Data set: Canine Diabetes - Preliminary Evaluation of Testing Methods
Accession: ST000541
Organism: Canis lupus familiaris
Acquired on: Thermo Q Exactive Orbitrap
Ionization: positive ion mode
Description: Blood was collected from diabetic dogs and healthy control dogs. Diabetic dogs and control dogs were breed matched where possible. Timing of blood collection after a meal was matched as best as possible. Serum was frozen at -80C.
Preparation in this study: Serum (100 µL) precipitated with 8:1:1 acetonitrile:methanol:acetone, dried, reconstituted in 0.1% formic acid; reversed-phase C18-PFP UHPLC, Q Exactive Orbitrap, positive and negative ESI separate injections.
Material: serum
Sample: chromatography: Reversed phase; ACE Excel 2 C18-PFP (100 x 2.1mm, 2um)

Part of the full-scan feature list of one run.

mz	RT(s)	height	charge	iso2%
149.0818	3	8.3e5	-	-
129.0404	4	7.5e5	-	-
126.0771	4	6.5e5	-	-
127.0612	4	4.5e5	-	-
153.0885	4	3.1e5	-	-
141.0880	4	3.1e5	-	-
140.0566	4	2.6e5	-	-
139.0722	4	2.4e5	-	-
151.0723	4	2.3e5	-	-
156.0512	4	2.3e5	-	-
136.0616	4	1.9e5	-	-
152.0565	4	1.7e5	-	-
100.0504	4	1.7e5	-	-
247.1658	4	9.5e5	-	-
146.9799	4	8.7e5	-	-
810.5984	4	7.4e5	1	-
120.0147	4	5.5e5	-	-
77.5001	4	5.0e5	-	-
105.0421	4	4.7e5	-	-
86.0964	4	4.4e5	-	-
91.0074	4	4.4e5	-	-
125.0819	4	4.3e5	-	-
758.5669	4	4.1e5	-	-
197.0005	4	4.1e5	-	-
165.1131	4	3.8e5	-	-
812.6126	4	3.4e5	-	-
756.5523	4	3.3e5	-	-
90.9766	4	2.9e5	-	-
87.0916	4	2.7e5	-	-
832.5829	4	2.7e5	-	-
97.0760	4	2.5e5	-	-
128.0819	4	2.5e5	-	-
782.5669	4	2.4e5	-	-
121.0508	4	2.3e5	-	-
784.5820	4	2.1e5	-	-
241.8829	4	2.0e5	-	-
165.0900	4	2.0e5	-	-
760.5827	4	1.9e5	-	-
88.1121	4	1.9e5	-	-
121.0636	4	1.8e5	-	-
115.0863	4	1.8e5	-	-
125.0707	4	1.7e5	-	-
282.9095	4	1.2e6	1	-
139.9876	4	1.0e6	-	-
226.0114	4	7.4e5	-	-
103.0864	4	6.6e5	-	-
242.2834	4	6.3e5	-	-
100.0138	4	5.8e5	-	-
140.9955	4	5.8e5	-	-
101.5085	4	5.5e5	-	-
92.5031	4	4.6e5	-	-
166.0972	4	4.5e5	-	-
432.7642	4	4.3e5	-	-
254.9145	4	3.7e5	-	-
78.9986	4	3.5e5	-	-
420.2649	4	3.3e5	-	-
70.9911	4	2.8e5	-	-
87.0554	4	2.7e5	-	-
165.9827	4	2.6e5	-	-
228.0067	4	2.5e5	-	-
84.0637	4	2.5e5	-	-
133.5299	4	2.5e5	-	-
145.9539	4	2.4e5	-	-
133.0325	4	2.3e5	-	-
506.3600	4	2.2e5	-	-
119.5171	4	2.1e5	-	-
171.1487	4	1.9e5	-	-
77.0008	4	1.9e5	-	-
143.0812	4	1.7e5	-	-
114.0162	4	1.3e6	-	-
100.0109	4	8.8e5	-	-
132.0353	4	5.2e5	-	-
163.9906	4	5.1e5	-	-
91.0084	4	4.9e5	-	-
113.5182	4	4.8e5	-	-
91.0054	4	4.2e5	-	-
153.9928	4	4.1e5	-	-
205.0166	4	4.1e5	-	-
188.9781	4	3.4e5	1	16
118.0278	4	3.2e5	-	-
118.5269	4	2.8e5	-	-
122.0963	4	2.7e5	-	-
185.9824	4	2.6e5	-	-
123.0912	4	2.2e5	-	-
142.9910	4	2.2e5	-	-
147.9757	4	2.1e5	-	-
94.0650	4	2.0e5	-	-
116.5291	4	1.9e5	-	-
119.0253	4	1.3e6	-	-
287.8879	4	1.2e6	-	-
130.5331	4	1.1e6	-	-
139.9629	4	1.0e6	-	-
102.5322	4	9.0e5	-	-
200.9953	4	8.3e5	-	-
162.9977	4	8.1e5	-	-
152.9945	4	7.5e5	-	-
168.9872	4	7.1e5	-	-
105.5197	4	6.9e5	-	-
107.5173	4	6.0e5	-	-
300.9196	4	5.6e5	-	-
